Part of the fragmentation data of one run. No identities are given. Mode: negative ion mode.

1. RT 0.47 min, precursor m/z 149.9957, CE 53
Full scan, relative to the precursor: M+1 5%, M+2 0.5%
52.9621:128 82.1162:162 91.9885:288 91.9935:345 102.8828:165 106.0061:329 118.0030:192 125.8580:174 149.9955:999

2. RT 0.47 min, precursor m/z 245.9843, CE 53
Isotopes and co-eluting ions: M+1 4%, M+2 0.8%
61.9884:999 63.9939:20 91.9917:33 175.7286:20

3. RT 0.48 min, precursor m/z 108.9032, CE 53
51.2551:724 53.4739:999 55.8037:870 62.0824:959 64.7606:864 70.8279:914 80.6110:962 102.4698:934

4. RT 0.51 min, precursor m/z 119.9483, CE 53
61.9884:999

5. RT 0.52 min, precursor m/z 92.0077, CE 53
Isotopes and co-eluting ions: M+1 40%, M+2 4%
65.7832:999 66.8440:718 83.4916:778 84.3266:866

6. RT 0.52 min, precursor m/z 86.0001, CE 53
52.3061:56 56.5537:81 60.9396:70 65.7750:64 86.0003:999

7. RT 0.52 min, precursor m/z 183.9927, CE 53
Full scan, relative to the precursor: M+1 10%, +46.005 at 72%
68.9959:999 69.9993:477 91.9926:50 112.9869:78 113.9903:215 156.8747:39

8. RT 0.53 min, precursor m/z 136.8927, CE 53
62.0777:460 93.0465:599 99.9271:999 136.8933:975

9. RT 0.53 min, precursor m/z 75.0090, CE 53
53.6417:649 57.3033:696 62.2610:657 75.0090:999

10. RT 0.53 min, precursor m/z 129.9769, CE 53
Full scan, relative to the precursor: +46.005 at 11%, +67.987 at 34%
52.9932:147 61.9883:999 70.4144:178 71.2320:182 73.7299:181 105.7653:196

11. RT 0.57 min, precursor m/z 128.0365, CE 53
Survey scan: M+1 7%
51.2927:122 53.1833:129 54.9106:136 58.5897:139 60.4102:140 63.3218:152 66.4395:151 86.4073:173 128.0369:999

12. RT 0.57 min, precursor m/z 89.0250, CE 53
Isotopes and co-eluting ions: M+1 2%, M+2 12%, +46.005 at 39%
54.0043:69 57.9736:68 58.0713:70 62.0509:64 62.9513:63 71.0061:70 82.9171:78 84.8842:79 86.9750:76 89.0253:999

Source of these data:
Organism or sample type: Mus musculus
MS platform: Thermo Q Exactive Orbitrap
Treatment: intracerebroventricular leptin
Material: duodenum intestinal content
Dose: 3 µg per mouse
Time: 4 h after injection
This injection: sample source: Intestinal content; treatment group: Leptin
Dataset: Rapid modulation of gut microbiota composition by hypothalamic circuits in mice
